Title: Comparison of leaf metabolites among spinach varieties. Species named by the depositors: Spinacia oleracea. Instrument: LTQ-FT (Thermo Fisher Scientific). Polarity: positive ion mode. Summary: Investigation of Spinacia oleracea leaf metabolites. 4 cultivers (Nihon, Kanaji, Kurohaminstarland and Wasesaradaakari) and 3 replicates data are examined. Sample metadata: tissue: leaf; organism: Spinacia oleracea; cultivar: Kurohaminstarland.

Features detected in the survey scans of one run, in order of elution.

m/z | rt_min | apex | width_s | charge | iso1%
1495.706 | 36.56 | 2.2e4 | 43 | - | -
504.316 | 36.59 | 5.0e4 | 12 | - | -
487.289 | 36.59 | 4.5e4 | 12 | - | -
294.112 | 36.59 | 4.2e4 | 8 | - | -
126.543 | 36.59 | 3.8e4 | 11 | - | -
1234.023 | 36.59 | 2.5e4 | 20 | - | -
126.544 | 36.62 | 5.1e4 | 15 | - | -
505.155 | 36.62 | 4.5e4 | 8 | - | -
505.150 | 36.62 | 4.2e4 | 8 | 1 | 39
861.359 | 36.62 | 2.9e4 | 13 | - | -
394.308 | 36.62 | 2.1e4 | 13 | - | -
1232.617 | 36.62 | 1.6e4 | 15 | - | -
811.383 | 36.62 | 1.3e4 | 33 | - | -
1232.352 | 36.65 | 4.3e4 | 22 | 3 | 268
142.097 | 36.65 | 2.2e4 | 15 | - | -
253.074 | 36.65 | 1.5e4 | 11 | - | -
810.399 | 36.65 | 1.3e4 | 18 | - | -
236.184 | 36.76 | 2.4e4 | 10 | - | -
1234.358 | 36.76 | 1.7e4 | 10 | - | -
235.165 | 36.76 | 1.2e4 | 17 | - | -
759.590 | 36.79 | 9.2e3 | 14 | - | -
266.232 | 36.87 | 4.4e4 | 24 | - | -
142.097 | 36.87 | 2.0e4 | 14 | - | -
810.933 | 36.93 | 9.9e3 | 17 | - | -
224.185 | 36.93 | 8.7e3 | 32 | - | -
839.497 | 36.96 | 2.1e4 | 231 | - | -
551.351 | 36.96 | 9.6e3 | 47 | - | -
378.026 | 36.99 | 1.5e4 | 55 | - | -
188.019 | 36.99 | 8.2e3 | 20 | - | -
142.097 | 37.02 | 1.7e4 | 7 | - | -
143.118 | 37.02 | 6.5e3 | 10 | - | -
377.041 | 37.05 | 3.9e4 | 21 | - | -
376.042 | 37.05 | 1.8e4 | 15 | - | -
609.263 | 37.05 | 1.5e4 | 28 | - | -
379.292 | 37.05 | 6.2e3 | 28 | - | -
470.357 | 37.08 | 1.9e4 | 73 | - | -
249.206 | 37.08 | 1.5e4 | 7 | - | -
876.560 | 37.08 | 9.9e3 | 59 | - | -
379.038 | 37.14 | 2.8e4 | 15 | - | -
599.391 | 37.14 | 1.4e4 | 9 | 1 | 49
759.590 | 37.14 | 1.1e4 | 26 | - | -
504.316 | 37.19 | 1.5e4 | 13 | - | -
811.437 | 37.19 | 6.3e3 | 11 | - | -
824.406 | 37.21 | 2.6e4 | 12 | 1 | 50
254.089 | 37.21 | 9.3e3 | 38 | - | -
621.254 | 37.21 | 4.2e3 | 13 | - | -
266.232 | 37.24 | 3.8e4 | 11 | - | -
807.379 | 37.24 | 2.8e4 | 19 | 1 | 57
811.919 | 37.24 | 2.4e4 | 183 | - | -
810.399 | 37.24 | 1.9e4 | 39 | - | -
785.588 | 37.24 | 1.6e4 | 59 | - | -
379.286 | 37.24 | 1.5e4 | 64 | - | -
738.497 | 37.24 | 7.3e3 | 13 | - | -
599.428 | 37.24 | 7.0e3 | 13 | - | -
249.206 | 37.29 | 1.6e4 | 36 | - | -
235.165 | 37.29 | 9.8e3 | 16 | - | -
391.284 | 37.29 | 5.8e3 | 15 | - | -
610.211 | 37.32 | 1.0e4 | 48 | - | -
540.600 | 37.32 | 5.1e3 | 35 | - | -
810.433 | 37.34 | 1.0e4 | 34 | - | -
142.097 | 37.37 | 2.0e4 | 18 | - | -
304.641 | 37.37 | 9.0e3 | 40 | - | -
253.086 | 37.40 | 5.5e4 | 7 | - | -
266.232 | 37.40 | 4.1e4 | 48 | - | -
379.292 | 37.40 | 5.1e3 | 32 | - | -
810.879 | 37.43 | 1.5e4 | 260 | 2 | 53
553.261 | 37.43 | 7.0e3 | 16 | - | -
236.184 | 37.45 | 4.2e4 | 37 | - | -
843.453 | 37.45 | 8.2e3 | 24 | - | -
379.038 | 37.48 | 3.0e4 | 19 | - | -
609.263 | 37.48 | 1.6e4 | 11 | - | -
932.632 | 37.48 | 6.8e3 | 8 | - | -
1133.740 | 37.51 | 7.3e3 | 15 | - | -
781.557 | 37.51 | 6.4e3 | 23 | - | -
754.538 | 37.51 | 6.1e3 | 13 | - | -
253.086 | 37.56 | 4.9e4 | 28 | - | -
379.038 | 37.56 | 2.8e4 | 8 | - | -
857.527 | 37.56 | 9.0e3 | 26 | - | -
224.185 | 37.56 | 8.7e3 | 18 | - | -
235.165 | 37.56 | 7.7e3 | 33 | - | -
609.263 | 37.59 | 1.2e4 | 14 | - | -
298.079 | 37.64 | 1.8e4 | 6 | - | -
905.349 | 37.64 | 1.3e4 | 11 | - | -
297.073 | 37.64 | 1.1e4 | 16 | - | -
380.023 | 37.64 | 3.9e3 | 8 | - | -
377.041 | 37.67 | 3.8e4 | 13 | - | -
142.097 | 37.67 | 2.0e4 | 24 | - | -
672.105 | 37.67 | 1.2e4 | 8 | - | -
259.163 | 37.67 | 9.7e3 | 8 | - | -
759.589 | 37.67 | 9.6e3 | 16 | - | -
838.551 | 37.67 | 8.3e3 | 19 | - | -
379.038 | 37.69 | 2.6e4 | 13 | - | -
932.630 | 37.69 | 1.0e4 | 27 | - | -
760.544 | 37.69 | 7.1e3 | 11 | - | -
917.339 | 37.72 | 1.1e4 | 8 | - | -
394.316 | 37.72 | 6.5e3 | 47 | - | -
609.263 | 37.77 | 1.6e4 | 14 | - | -
738.497 | 37.77 | 7.8e3 | 21 | - | -
728.522 | 37.80 | 9.0e3 | 43 | - | -
189.018 | 37.80 | 8.4e3 | 29 | - | -
553.261 | 37.80 | 6.8e3 | 12 | - | -
198.185 | 37.80 | 5.5e3 | 15 | - | -
810.399 | 37.85 | 1.5e4 | 11 | - | -
551.351 | 37.85 | 8.0e3 | 14 | - | -
188.019 | 37.85 | 7.5e3 | 35 | - | -
391.284 | 37.88 | 6.4e3 | 15 | - | -
380.036 | 37.88 | 5.1e3 | 24 | - | -
380.042 | 37.88 | 4.5e3 | 15 | - | -
759.602 | 37.91 | 7.2e3 | 45 | - | -
377.041 | 37.94 | 4.2e4 | 12 | - | -
540.955 | 37.94 | 6.2e3 | 14 | - | -
736.463 | 37.94 | 4.6e3 | 16 | - | -
142.097 | 37.97 | 1.7e4 | 9 | - | -
623.277 | 37.97 | 9.4e3 | 118 | - | -
143.118 | 37.97 | 6.5e3 | 41 | - | -
235.182 | 38.00 | 1.5e4 | 24 | - | -
612.207 | 38.00 | 1.4e4 | 54 | - | -
377.041 | 38.06 | 4.4e4 | 9 | - | -
236.184 | 38.06 | 3.7e4 | 10 | - | -
359.076 | 38.06 | 1.8e4 | 12 | - | -
609.263 | 38.06 | 1.3e4 | 17 | - | -
280.248 | 38.06 | 9.3e3 | 16 | - | -
1103.704 | 38.06 | 6.4e3 | 12 | - | -
405.460 | 38.06 | 5.9e3 | 12 | - | -
439.356 | 38.12 | 1.2e4 | 7 | - | -
539.621 | 38.12 | 8.1e3 | 16 | - | -
394.332 | 38.12 | 6.3e3 | 16 | - | -
142.097 | 38.14 | 1.9e4 | 24 | - | -
758.507 | 38.14 | 7.2e3 | 14 | - | -
253.086 | 38.17 | 4.5e4 | 21 | - | -
249.206 | 38.17 | 1.4e4 | 31 | - | -
189.018 | 38.17 | 4.8e3 | 12 | - | -
377.041 | 38.20 | 3.9e4 | 12 | - | -
760.560 | 38.20 | 6.3e3 | 12 | - | -
737.494 | 38.23 | 3.4e4 | 170 | - | -
600.412 | 38.23 | 1.7e4 | 31 | - | -
189.018 | 38.26 | 5.4e3 | 28 | - | -
599.409 | 38.31 | 4.6e4 | 29 | - | -
253.086 | 38.31 | 4.0e4 | 27 | - | -
249.206 | 38.31 | 1.7e4 | 21 | - | -
259.162 | 38.31 | 9.9e3 | 7 | - | -
394.317 | 38.31 | 8.9e3 | 15 | - | -
361.092 | 38.31 | 7.3e3 | 22 | - | -
810.952 | 38.31 | 5.1e3 | 41 | - | -
285.075 | 38.34 | 1.1e4 | 10 | - | -
1229.543 | 38.34 | 1.1e4 | 59 | 1 | 72
236.184 | 38.37 | 3.5e4 | 19 | - | -
738.497 | 38.37 | 9.5e3 | 54 | - | -
267.236 | 38.37 | 7.0e3 | 20 | - | -
379.289 | 38.39 | 1.2e4 | 38 | - | -
540.933 | 38.39 | 5.3e3 | 22 | - | -
304.637 | 38.42 | 4.5e3 | 10 | - | -
469.353 | 38.45 | 4.4e4 | 185 | - | -
377.041 | 38.45 | 3.9e4 | 9 | - | -
266.232 | 38.45 | 3.7e4 | 14 | - | -
609.264 | 38.45 | 1.6e4 | 29 | - | -
759.589 | 38.45 | 1.5e4 | 34 | - | -
1242.535 | 38.45 | 1.4e4 | 72 | - | -
224.185 | 38.45 | 1.2e4 | 14 | - | -
405.209 | 38.45 | 5.0e3 | 7 | - | -
856.524 | 38.48 | 1.8e4 | 122 | - | -
483.271 | 38.48 | 1.3e4 | 7 | - | -
876.560 | 38.48 | 1.3e4 | 57 | - | -
188.019 | 38.48 | 8.6e3 | 26 | - | -
304.641 | 38.48 | 7.5e3 | 63 | - | -
541.281 | 38.51 | 1.7e4 | 26 | - | -
398.761 | 38.51 | 1.2e4 | 17 | - | -
714.506 | 38.51 | 8.4e3 | 17 | - | -
810.399 | 38.54 | 1.4e4 | 19 | - | -
742.528 | 38.54 | 9.6e3 | 28 | - | -
377.032 | 38.54 | 5.0e3 | 17 | - | -
380.032 | 38.57 | 5.7e4 | 14 | - | -
253.086 | 38.57 | 3.4e4 | 25 | - | -
615.404 | 38.57 | 2.4e4 | 18 | 1 | 60
500.297 | 38.57 | 9.3e3 | 23 | - | -
378.031 | 38.60 | 2.1e4 | 14 | - | -
1241.531 | 38.60 | 1.9e4 | 61 | - | -
838.551 | 38.60 | 7.5e3 | 12 | - | -
143.118 | 38.60 | 6.9e3 | 63 | - | -
757.556 | 38.60 | 5.3e3 | 20 | - | -
142.097 | 38.63 | 1.9e4 | 16 | - | -
379.780 | 38.63 | 5.6e3 | 20 | - | -
376.042 | 38.66 | 1.9e4 | 23 | - | -
421.764 | 38.66 | 7.0e3 | 12 | - | -
483.271 | 38.69 | 1.3e4 | 20 | - | -
742.539 | 38.69 | 9.0e3 | 41 | - | -
810.433 | 38.72 | 1.2e4 | 23 | - | -
470.357 | 38.75 | 2.3e4 | 60 | - | -
415.197 | 38.75 | 7.3e3 | 13 | - | -
304.636 | 38.75 | 4.2e3 | 16 | - | -
379.286 | 38.78 | 1.9e4 | 29 | - | -
338.341 | 38.78 | 1.3e4 | 16 | - | -
1495.716 | 38.78 | 1.1e4 | 41 | - | -
810.933 | 38.81 | 1.1e4 | 25 | - | -
188.019 | 38.81 | 8.2e3 | 36 | - | -
621.253 | 38.81 | 8.1e3 | 94 | - | -
380.036 | 38.81 | 6.6e3 | 18 | - | -
266.232 | 38.84 | 3.5e4 | 54 | 1 | 14
142.097 | 38.84 | 2.2e4 | 25 | - | -
760.560 | 38.84 | 5.3e3 | 13 | - | -
610.268 | 38.87 | 4.5e3 | 16 | - | -
1133.740 | 38.90 | 1.2e4 | 34 | - | -
736.464 | 38.90 | 5.6e3 | 22 | - | -
540.599 | 38.93 | 7.3e3 | 34 | - | -
540.955 | 38.93 | 4.1e3 | 16 | - | -
249.206 | 38.96 | 1.3e4 | 14 | - | -
622.274 | 38.99 | 4.5e4 | 166 | - | -
447.250 | 38.99 | 1.1e4 | 21 | - | -
361.091 | 38.99 | 7.7e3 | 14 | - | -
784.550 | 38.99 | 5.1e3 | 25 | - | -
380.022 | 39.02 | 5.1e3 | 18 | - | -
811.437 | 39.02 | 4.5e3 | 52 | - | -
609.264 | 39.05 | 1.4e4 | 48 | - | -
236.184 | 39.08 | 3.8e4 | 29 | - | -
253.086 | 39.11 | 2.9e4 | 22 | - | -
541.269 | 39.11 | 5.0e3 | 21 | - | -
198.185 | 39.11 | 4.8e3 | 24 | - | -
553.261 | 39.14 | 1.0e4 | 20 | - | -
758.510 | 39.14 | 4.6e3 | 25 | - | -
378.031 | 39.17 | 2.0e4 | 16 | - | -
857.527 | 39.17 | 1.1e4 | 64 | - | -
610.211 | 39.17 | 1.0e4 | 20 | - | -
338.341 | 39.20 | 1.6e4 | 20 | - | -
840.501 | 39.20 | 1.3e4 | 132 | - | -
933.635 | 39.20 | 5.8e3 | 12 | - | -
189.018 | 39.20 | 5.1e3 | 18 | - | -
142.097 | 39.23 | 1.7e4 | 25 | - | -
379.038 | 39.26 | 2.9e4 | 13 | - | -
1120.728 | 39.26 | 1.5e4 | 88 | - | -
224.185 | 39.26 | 1.0e4 | 18 | - | -
379.293 | 39.29 | 6.5e3 | 54 | 2 | 74
377.034 | 39.29 | 4.5e3 | 13 | - | -
391.284 | 39.32 | 8.3e3 | 34 | - | -
361.092 | 39.32 | 6.6e3 | 16 | - | -
143.118 | 39.35 | 4.5e3 | 12 | - | -
843.453 | 39.38 | 1.3e4 | 22 | - | -
394.334 | 39.38 | 8.5e3 | 19 | - | -
1367.846 | 39.38 | 6.5e3 | 8 | - | -
1102.818 | 39.42 | 5.7e4 | 14 | 2 | 75
759.556 | 39.42 | 2.0e4 | 95 | - | -
142.097 | 39.42 | 1.9e4 | 12 | - | -
1102.567 | 39.45 | 4.8e4 | 14 | 2 | 124
1102.317 | 39.45 | 2.2e4 | 12 | - | -
253.086 | 39.45 | 2.2e4 | 8 | - | -
1469.753 | 39.45 | 2.0e4 | 14 | 3 | 146
859.532 | 39.45 | 1.5e4 | 111 | - | -
612.208 | 39.45 | 1.4e4 | 14 | - | -
327.271 | 39.45 | 4.5e3 | 12 | - | -
338.341 | 39.52 | 2.7e4 | 22 | - | -
142.097 | 39.52 | 2.3e4 | 12 | - | -
761.578 | 39.52 | 1.6e4 | 117 | - | -
609.264 | 39.52 | 1.3e4 | 8 | - | -
551.350 | 39.56 | 8.2e3 | 63 | - | -
188.019 | 39.56 | 5.9e3 | 12 | - | -
378.031 | 39.59 | 2.0e4 | 12 | - | -
376.029 | 39.59 | 1.6e4 | 72 | - | -
394.327 | 39.62 | 9.4e3 | 44 | - | -
405.209 | 39.62 | 5.0e3 | 14 | - | -
540.935 | 39.62 | 4.7e3 | 16 | - | -
236.184 | 39.65 | 3.6e4 | 35 | - | -
621.280 | 39.65 | 7.1e3 | 13 | - | -
198.185 | 39.65 | 6.9e3 | 14 | - | -
638.439 | 39.68 | 1.6e4 | 29 | 1 | 52
359.076 | 39.68 | 8.7e3 | 25 | - | -
672.416 | 39.71 | 2.6e4 | 9 | - | -
253.086 | 39.71 | 2.1e4 | 27 | - | -
655.389 | 39.71 | 1.9e4 | 8 | - | -
376.042 | 39.71 | 1.8e4 | 19 | - | -
379.279 | 39.71 | 1.1e4 | 64 | 2 | 63
812.419 | 39.71 | 9.3e3 | 18 | - | -
188.019 | 39.71 | 7.9e3 | 7 | - | -
810.448 | 39.71 | 5.0e3 | 37 | - | -
377.041 | 39.74 | 4.4e4 | 65 | - | -
266.232 | 39.74 | 2.9e4 | 13 | - | -
609.264 | 39.74 | 1.7e4 | 22 | 1 | 30
932.631 | 39.74 | 1.3e4 | 71 | - | -
299.705 | 39.74 | 1.0e4 | 11 | - | -
378.056 | 39.74 | 4.2e3 | 13 | - | -
759.601 | 39.76 | 1.1e4 | 11 | - | -
742.529 | 39.76 | 9.0e3 | 10 | - | -
757.557 | 39.76 | 8.7e3 | 35 | - | -
376.033 | 39.81 | 2.7e4 | 11 | - | -
793.400 | 39.81 | 1.4e4 | 20 | - | -
599.428 | 39.81 | 1.0e4 | 14 | - | -
541.616 | 39.81 | 8.1e3 | 8 | - | -
284.331 | 39.84 | 2.5e4 | 8 | - | -
439.357 | 39.84 | 1.4e4 | 15 | - | -
1118.655 | 39.87 | 4.6e3 | 15 | - | -
421.764 | 39.89 | 8.4e3 | 22 | - | -
188.019 | 39.89 | 7.1e3 | 10 | - | -
740.540 | 39.89 | 5.6e3 | 13 | - | -
266.232 | 39.92 | 2.7e4 | 7 | - | -
1495.715 | 39.92 | 9.9e3 | 41 | - | -
753.550 | 39.92 | 5.6e3 | 11 | - | -
379.293 | 39.95 | 9.3e3 | 18 | - | -
379.780 | 39.95 | 6.7e3 | 21 | - | -
338.336 | 39.95 | 5.1e3 | 10 | - | -
142.097 | 39.98 | 2.0e4 | 23 | - | -
343.266 | 39.98 | 8.4e3 | 35 | - | -
1112.593 | 39.98 | 7.8e3 | 14 | - | -
188.018 | 39.98 | 5.3e3 | 14 | - | -
249.206 | 40.01 | 1.5e4 | 61 | - | -
398.761 | 40.01 | 9.5e3 | 37 | - | -
742.540 | 40.01 | 5.8e3 | 11 | - | -
377.041 | 40.04 | 3.6e4 | 9 | - | -
253.086 | 40.04 | 2.0e4 | 11 | - | -
609.264 | 40.04 | 1.4e4 | 9 | - | -
339.345 | 40.04 | 1.4e4 | 38 | - | -
188.019 | 40.04 | 7.0e3 | 15 | - | -
766.537 | 40.04 | 6.4e3 | 19 | - | -
252.861 | 40.04 | 4.5e3 | 11 | - | -
266.232 | 40.07 | 2.7e4 | 12 | - | -
782.560 | 40.07 | 9.3e3 | 17 | - | -
379.293 | 40.07 | 8.6e3 | 36 | - | -
1366.842 | 40.07 | 7.2e3 | 14 | - | -
540.600 | 40.07 | 6.0e3 | 60 | 3 | 104
621.251 | 40.07 | 4.2e3 | 12 | - | -
753.525 | 40.13 | 9.7e3 | 12 | - | -
712.499 | 40.13 | 9.5e3 | 41 | - | -
338.337 | 40.13 | 4.9e3 | 14 | - | -
189.017 | 40.13 | 4.5e3 | 22 | - | -
236.184 | 40.16 | 3.2e4 | 9 | - | -
781.540 | 40.16 | 5.4e3 | 12 | - | -
379.792 | 40.19 | 4.0e3 | 22 | - | -
520.353 | 40.21 | 8.2e3 | 11 | - | -
1023.485 | 40.24 | 4.3e4 | 13 | 1 | 63
253.086 | 40.24 | 2.0e4 | 49 | - | -
609.264 | 40.24 | 1.5e4 | 13 | - | -
249.206 | 40.24 | 1.4e4 | 38 | - | -
752.522 | 40.24 | 1.3e4 | 153 | - | -
583.415 | 40.24 | 1.2e4 | 5 | - | -
304.641 | 40.24 | 8.1e3 | 86 | - | -
391.284 | 40.24 | 7.8e3 | 28 | - | -
446.254 | 40.27 | 5.6e4 | 13 | 1 | 30
1172.774 | 40.27 | 4.4e4 | 10 | 1 | 61
934.545 | 40.27 | 4.0e4 | 8 | 1 | 55
649.384 | 40.27 | 3.9e4 | 13 | 1 | 46
236.184 | 40.27 | 3.8e4 | 36 | - | -
377.041 | 40.27 | 3.8e4 | 22 | 1 | 12
867.372 | 40.27 | 3.0e4 | 8 | - | -
502.280 | 40.27 | 2.2e4 | 10 | - | -
516.295 | 40.27 | 2.1e4 | 10 | - | -
520.328 | 40.27 | 2.0e4 | 11 | 1 | 28
1140.654 | 40.27 | 1.7e4 | 81 | 1 | 55
453.167 | 40.27 | 1.4e4 | 11 | - | -
794.236 | 40.27 | 1.3e4 | 10 | - | -
460.415 | 40.27 | 5.7e3 | 15 | - | -
266.232 | 40.29 | 3.1e4 | 10 | - | -
1123.677 | 40.29 | 2.8e4 | 86 | - | -
432.227 | 40.29 | 1.4e4 | 10 | - | -
759.589 | 40.29 | 1.4e4 | 10 | - | -
1017.517 | 40.29 | 1.1e4 | 8 | - | -
432.246 | 40.29 | 9.3e3 | 19 | - | -
740.494 | 40.29 | 7.0e3 | 89 | - | -
394.317 | 40.32 | 1.3e4 | 11 | - | -
811.381 | 40.32 | 8.1e3 | 112 | - | -
876.560 | 40.32 | 7.8e3 | 24 | - | -
377.031 | 40.32 | 5.2e3 | 19 | - | -
758.511 | 40.35 | 8.4e3 | 61 | - | -
224.185 | 40.35 | 8.1e3 | 34 | - | -
758.614 | 40.35 | 5.0e3 | 18 | - | -
376.034 | 40.44 | 4.2e4 | 11 | - | -
376.029 | 40.44 | 2.0e4 | 111 | - | -
394.322 | 40.44 | 8.9e3 | 20 | - | -
712.496 | 40.44 | 8.7e3 | 11 | - | -
236.180 | 40.44 | 6.3e3 | 21 | - | -
515.321 | 40.47 | 4.0e4 | 11 | - | -
497.311 | 40.47 | 2.5e4 | 11 | - | -
1123.590 | 40.47 | 1.0e4 | 9 | - | -
760.592 | 40.47 | 7.6e3 | 21 | - | -
810.399 | 40.50 | 1.8e4 | 11 | - | -
781.576 | 40.50 | 3.9e3 | 14 | - | -
759.556 | 40.53 | 2.5e4 | 19 | - | -
378.031 | 40.53 | 2.1e4 | 36 | - | -
142.097 | 40.53 | 1.9e4 | 28 | - | -
379.276 | 40.53 | 1.4e4 | 76 | - | -
812.418 | 40.53 | 1.1e4 | 18 | - | -
784.550 | 40.53 | 5.9e3 | 25 | - | -
469.353 | 40.56 | 3.7e4 | 100 | - | -
266.232 | 40.56 | 2.9e4 | 23 | - | -
379.287 | 40.59 | 2.1e4 | 9 | - | -
609.264 | 40.59 | 1.3e4 | 21 | - | -
1495.716 | 40.59 | 1.2e4 | 55 | - | -
551.350 | 40.62 | 7.3e3 | 12 | - | -
784.476 | 40.65 | 1.2e4 | 22 | - | -
394.329 | 40.65 | 9.3e3 | 9 | - | -
143.118 | 40.65 | 8.2e3 | 24 | - | -
379.285 | 40.68 | 2.3e4 | 17 | - | -
758.598 | 40.68 | 1.9e4 | 179 | - | -
712.500 | 40.68 | 1.0e4 | 25 | - | -
540.946 | 40.70 | 5.4e4 | 370 | - | -
1366.842 | 40.70 | 9.7e3 | 46 | - | -
380.037 | 40.70 | 5.2e3 | 14 | - | -
810.448 | 40.70 | 5.0e3 | 63 | - | -
612.208 | 40.73 | 1.0e4 | 55 | - | -
1103.702 | 40.76 | 1.0e4 | 25 | - | -
188.019 | 40.76 | 8.2e3 | 14 | - | -
361.092 | 40.76 | 7.2e3 | 28 | - | -
379.043 | 40.76 | 4.7e3 | 12 | - | -
1124.680 | 40.82 | 2.1e4 | 39 | - | -
